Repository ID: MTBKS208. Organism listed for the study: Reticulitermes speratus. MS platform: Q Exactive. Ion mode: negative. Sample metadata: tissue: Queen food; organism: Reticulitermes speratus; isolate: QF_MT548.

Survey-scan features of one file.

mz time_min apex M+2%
570.772 43.74 9.0e3 -
584.750 43.80 1.6e4 -
586.746 43.80 8.5e3 -
588.767 43.80 8.1e3 -
511.795 43.84 8.5e4 -
539.791 43.84 7.9e4 -
553.843 43.84 5.0e4 43
553.746 43.84 4.6e4 -
352.856 43.84 2.8e4 -
621.734 43.84 2.7e4 -
537.773 43.84 2.7e4 -
637.708 43.84 2.5e4 -
465.790 43.84 2.4e4 -
463.771 43.84 2.3e4 -
549.752 43.84 2.0e4 -
467.789 43.84 2.0e4 -
479.745 43.84 1.7e4 -
529.806 43.84 1.7e4 -
595.758 43.84 1.7e4 -
607.779 43.84 1.6e4 -
515.790 43.84 1.6e4 -
568.776 43.84 1.4e4 -
483.836 43.84 1.3e4 -
509.802 43.84 1.3e4 -
533.778 43.84 1.3e4 -
537.795 43.84 1.3e4 -
742.707 43.84 1.0e4 -
551.751 43.84 8.6e3 -
543.785 43.84 8.5e3 -
384.938 43.98 1.5e4 -
308.962 43.98 8.6e3 -
500.788 44.11 8.8e4 -
469.784 44.11 6.9e4 -
352.855 44.11 3.7e4 -
502.783 44.11 2.4e4 -
266.934 44.21 2.0e4 -
334.922 44.21 1.1e4 -
486.872 44.24 1.3e4 -
449.851 44.27 3.7e4 -
660.741 44.27 1.2e4 -
710.757 44.27 9.7e3 -
584.750 44.30 7.2e4 -
497.791 44.30 6.7e4 -
555.842 44.30 4.8e4 -
656.718 44.30 4.5e4 -
467.788 44.30 4.4e4 -
537.772 44.30 3.9e4 -
348.861 44.30 3.6e4 -
621.734 44.30 3.4e4 -
515.791 44.30 3.0e4 -
463.771 44.30 3.0e4 -
660.715 44.30 2.8e4 -
390.873 44.30 2.7e4 -
479.746 44.30 2.6e4 -
570.771 44.30 2.3e4 -
654.733 44.30 2.2e4 -
637.708 44.30 2.1e4 -
436.817 44.30 1.9e4 -
366.907 44.30 1.8e4 -
638.759 44.30 1.1e4 -
769.724 44.30 8.7e3 -
593.766 44.30 8.2e3 -
465.790 44.34 7.9e4 -
352.855 44.34 6.5e4 -
553.746 44.34 6.4e4 -
568.776 44.34 4.7e4 -
537.796 44.34 3.8e4 -
595.757 44.34 3.8e4 -
533.778 44.34 3.6e4 -
549.752 44.34 3.0e4 -
416.849 44.34 1.4e4 -
601.802 44.41 2.3e4 -
497.791 44.64 9.6e4 -
553.746 44.64 8.2e4 -
465.789 44.64 8.2e4 -
584.749 44.64 7.9e4 -
568.776 44.64 6.8e4 -
529.805 44.64 5.9e4 -
555.842 44.64 5.9e4 -
509.801 44.64 5.6e4 -
507.800 44.64 5.6e4 -
537.795 44.64 5.3e4 -
467.788 44.64 5.0e4 -
463.771 44.64 5.0e4 -
595.757 44.64 4.3e4 -
623.753 44.64 4.2e4 -
607.778 44.64 4.2e4 -
660.714 44.64 3.7e4 -
515.790 44.64 3.6e4 -
586.745 44.64 3.5e4 -
621.734 44.64 3.4e4 -
483.836 44.64 3.3e4 -
533.777 44.64 3.3e4 -
543.785 44.64 3.3e4 -
348.861 44.64 3.2e4 -
535.795 44.64 3.0e4 -
656.718 44.64 2.9e4 -
566.775 44.64 2.9e4 -
570.771 44.64 2.8e4 -
571.889 44.64 2.7e4 -
366.907 44.64 2.6e4 -
432.823 44.64 2.0e4 -
416.849 44.64 1.9e4 -
679.719 44.64 1.4e4 -
404.866 44.64 1.1e4 -
520.779 44.64 1.0e4 -
363.878 44.64 8.5e3 -
669.788 44.75 1.5e4 -
523.783 44.75 9.9e3 -
888.710 44.75 9.6e3 -
644.767 44.75 9.5e3 -
794.720 44.75 8.8e3 -
498.789 44.78 8.6e4 -
553.843 44.78 8.4e4 -
558.839 44.78 2.9e4 -
483.836 44.78 2.3e4 -
705.696 44.78 1.7e4 -
626.795 44.78 8.6e3 -
606.730 44.81 8.1e3 -
642.769 44.89 1.5e4 -
522.766 44.89 1.3e4 -
393.174 44.89 9.8e3 -
728.729 44.99 8.7e3 -
607.779 45.02 9.1e4 -
568.776 45.02 8.6e4 -
497.791 45.02 8.6e4 -
509.801 45.02 7.6e4 -
595.758 45.02 7.6e4 -
652.739 45.02 7.0e4 -
549.751 45.02 6.9e4 -
533.779 45.02 6.9e4 -
529.806 45.02 6.9e4 -
537.772 45.02 6.1e4 -
586.746 45.02 6.1e4 -
463.771 45.02 5.8e4 -
621.734 45.02 5.1e4 -
504.782 45.02 5.0e4 -
668.711 45.02 4.9e4 -
551.847 45.02 4.6e4 -
570.771 45.02 4.6e4 -
637.708 45.02 4.6e4 -
479.745 45.02 4.4e4 -
514.839 45.02 4.3e4 -
617.740 45.02 4.1e4 -
390.873 45.02 4.0e4 -
660.715 45.02 3.6e4 -
571.889 45.02 3.6e4 -
348.861 45.02 3.5e4 -
582.751 45.02 3.3e4 -
543.785 45.02 3.3e4 -
551.751 45.02 3.2e4 -
483.836 45.02 3.2e4 -
621.758 45.02 3.2e4 -
656.720 45.02 3.0e4 -
650.739 45.02 3.0e4 -
654.734 45.02 3.0e4 -
420.843 45.02 2.8e4 -
566.777 45.02 2.8e4 -
636.763 45.02 2.8e4 -
366.907 45.02 2.8e4 -
580.755 45.02 2.6e4 -
605.784 45.02 2.5e4 -
593.764 45.02 2.4e4 -
436.817 45.02 2.4e4 -
679.719 45.02 2.4e4 -
707.716 45.02 2.3e4 -
705.696 45.02 2.3e4 -
670.707 45.02 2.1e4 -
720.725 45.02 2.0e4 -
601.766 45.02 1.7e4 -
504.805 45.02 1.7e4 -
591.768 45.02 1.5e4 -
638.760 45.02 1.3e4 -
425.844 45.02 1.3e4 -
341.882 45.02 1.2e4 -
328.905 45.02 1.1e4 -
414.864 45.02 1.1e4 -
613.766 45.02 1.1e4 -
588.767 45.02 9.1e3 -
434.894 45.02 9.1e3 -
409.870 45.02 9.0e3 -
556.818 45.02 8.4e3 -
317.893 45.02 8.3e3 -
572.793 45.02 8.1e3 -
257.920 45.07 1.5e4 -
804.748 45.10 1.2e4 -
433.876 45.13 3.1e4 -
506.792 45.13 2.6e4 -
658.743 45.13 1.3e4 -
685.762 45.13 1.1e4 -
574.780 45.16 2.0e4 -
474.845 45.16 1.6e4 -
557.837 45.19 7.2e4 -
354.843 45.25 3.2e4 -
265.952 45.25 1.1e4 -
535.811 45.29 9.5e3 -
451.849 45.35 9.5e3 -
438.804 45.37 1.8e4 -
553.843 45.40 2.0e4 -
500.788 45.44 6.8e4 -
469.784 45.44 4.5e4 -
557.837 45.44 4.1e4 -
511.795 45.44 3.7e4 -
498.788 45.44 2.8e4 -
539.791 45.44 2.7e4 -
553.746 45.44 1.2e4 -
568.776 45.44 1.1e4 -
422.831 45.54 2.9e4 -
313.874 45.54 2.1e4 -
590.755 45.54 1.6e4 -
492.817 45.54 1.5e4 -
256.904 45.54 1.2e4 -
502.783 45.64 8.5e4 -
498.788 45.64 8.2e4 -
352.856 45.64 4.1e4 -
509.803 45.64 2.1e4 -
348.862 45.64 2.0e4 -
512.798 45.64 1.7e4 -
537.795 45.64 1.6e4 -
533.778 45.64 1.5e4 -
366.907 45.64 1.2e4 -
507.809 45.70 1.0e4 -
633.749 45.70 9.7e3 -
349.914 45.78 2.3e4 -
340.866 45.78 1.7e4 -
417.902 45.78 1.4e4 -
439.821 45.78 9.9e3 -
270.964 45.78 9.6e3 -
467.822 45.78 8.9e3 -
348.861 45.90 2.7e4 -
390.873 45.90 2.1e4 -
416.849 45.90 1.4e4 -
500.809 45.90 8.5e3 -
498.789 45.93 7.9e4 -
553.746 45.93 6.5e4 -
352.856 45.93 5.4e4 -
463.771 45.93 3.7e4 -
529.806 45.93 3.2e4 -
537.772 45.93 3.0e4 -
637.709 45.93 2.7e4 -
479.745 45.93 2.7e4 -
515.790 45.93 2.6e4 -
509.801 45.93 2.4e4 -
543.785 45.93 2.1e4 -
483.836 45.93 1.8e4 -
571.889 45.93 1.7e4 -
582.752 45.93 1.7e4 -
366.907 45.93 1.4e4 -
436.818 45.93 1.4e4 -
441.789 45.93 1.2e4 -
395.783 45.93 1.1e4 -
535.777 45.93 8.4e3 -
644.767 45.96 1.1e4 -
553.843 46.05 9.6e4 -
498.789 46.05 8.2e4 -
535.795 46.05 3.3e4 -
540.792 46.05 3.1e4 -
607.779 46.05 2.7e4 -
509.801 46.05 2.5e4 -
586.746 46.05 2.2e4 -
504.782 46.05 2.1e4 -
525.811 46.05 1.5e4 -
566.777 46.05 1.4e4 -
504.764 46.05 1.0e4 -
466.791 46.05 8.4e3 -
533.778 46.13 2.4e4 -
395.132 46.37 1.4e4 -
424.829 46.39 1.6e4 -
754.734 46.43 8.3e3 -
469.784 46.49 4.4e4 -
498.788 46.49 2.3e4 -
352.856 46.49 2.2e4 -
254.907 46.52 2.7e4 -
356.841 46.52 1.7e4 -
761.603 46.52 1.0e4 -
260.998 46.70 8.8e3 -
500.787 46.80 5.8e4 -
469.784 46.80 3.6e4 -
348.861 46.90 3.4e4 -
529.804 46.90 2.2e4 -
498.789 46.94 8.4e4 -
511.795 46.94 8.4e4 -
502.783 46.94 8.3e4 -
352.856 46.94 5.8e4 -
553.746 46.94 4.2e4 -
584.750 46.94 2.6e4 -
537.772 46.94 2.5e4 -
465.789 46.94 2.4e4 -
390.872 46.94 1.9e4 -
420.843 46.94 1.6e4 -
436.817 46.94 1.5e4 -
416.848 46.94 1.5e4 -
621.734 46.94 1.5e4 -
509.802 46.94 1.3e4 -
566.777 46.94 9.0e3 -
701.736 46.94 8.2e3 -
383.860 47.02 1.0e4 -
381.862 47.05 3.8e4 -
338.869 47.05 3.7e4 -
270.881 47.05 3.3e4 -
272.878 47.05 1.6e4 -
440.803 47.05 1.2e4 -
371.833 47.05 9.9e3 -
297.900 47.09 3.3e4 -
553.843 47.29 8.6e4 31
496.793 47.29 6.5e4 -
584.750 47.29 4.6e4 -
553.746 47.29 4.5e4 -
465.790 47.29 4.3e4 -
352.855 47.29 3.7e4 -
623.753 47.29 3.4e4 -
467.789 47.29 2.8e4 -
507.800 47.29 2.7e4 -
509.801 47.29 2.6e4 -
595.758 47.29 2.5e4 -
568.776 47.29 2.5e4 -
463.771 47.29 2.3e4 -
607.779 47.29 2.3e4 -
537.772 47.29 2.3e4 -
537.796 47.29 2.2e4 -
533.779 47.29 2.1e4 -
656.719 47.29 2.1e4 -
549.752 47.29 2.0e4 -
621.734 47.29 2.0e4 -
582.751 47.29 1.9e4 -
571.890 47.29 1.7e4 -
479.745 47.29 1.6e4 -
637.708 47.29 1.5e4 -
483.836 47.29 1.5e4 -
514.840 47.29 1.4e4 -
586.746 47.29 1.4e4 -
525.810 47.29 1.4e4 -
580.755 47.29 1.3e4 -
660.714 47.29 1.3e4 -
551.847 47.29 1.3e4 -
543.785 47.29 1.3e4 -
668.712 47.29 1.2e4 -
515.791 47.29 1.2e4 -
504.782 47.29 1.2e4 -
570.772 47.29 1.1e4 -
566.777 47.29 1.1e4 -
551.751 47.29 1.0e4 -
413.794 47.29 1.0e4 -
650.739 47.29 8.9e3 -
691.741 47.29 8.1e3 -
810.695 47.44 8.5e3 -
502.783 47.47 9.0e4 -
553.843 47.47 7.9e4 -
497.791 47.47 3.5e4 -
584.750 47.47 3.4e4 -
465.790 47.47 3.0e4 -
623.753 47.47 2.7e4 -
509.801 47.47 2.4e4 -
535.795 47.47 2.3e4 -
652.738 47.47 1.7e4 -
430.996 47.55 6.6e4 -
348.862 47.58 1.1e4 -
432.823 47.60 9.4e3 -
352.855 47.80 4.0e4 -
236.930 47.80 1.4e4 -
502.783 47.95 8.0e4 -
496.793 47.95 3.5e4 -
465.790 47.95 3.4e4 -
497.791 47.95 2.8e4 -
537.772 47.95 2.1e4 -
390.872 47.95 1.8e4 -
621.734 47.95 1.7e4 -
656.719 47.95 1.6e4 -
571.889 47.95 1.4e4 -
652.737 47.95 1.3e4 -
586.746 47.95 1.2e4 -
366.907 47.95 1.0e4 -
499.791 47.95 9.8e3 -
654.730 47.95 8.5e3 -
470.786 47.97 1.6e4 -
551.751 47.97 1.2e4 -
436.818 47.97 1.2e4 -
484.836 47.97 9.1e3 -
584.750 48.13 3.1e4 -
348.861 48.13 2.1e4 -
617.740 48.13 9.5e3 -
553.843 48.16 7.6e4 -
498.789 48.16 6.3e4 -
553.746 48.16 4.5e4 -
352.855 48.16 4.0e4 -
496.793 48.16 3.6e4 -
465.790 48.16 3.6e4 -
497.791 48.16 3.3e4 -
555.842 48.16 3.0e4 -
507.800 48.16 2.5e4 -
467.789 48.16 2.4e4 -
595.757 48.16 2.3e4 -
509.800 48.16 2.3e4 -
623.753 48.16 2.3e4 -
535.795 48.16 2.3e4 -
568.776 48.16 2.2e4 -
533.778 48.16 2.1e4 -
537.794 48.16 2.0e4 -
637.709 48.16 1.9e4 -
463.771 48.16 1.7e4 -
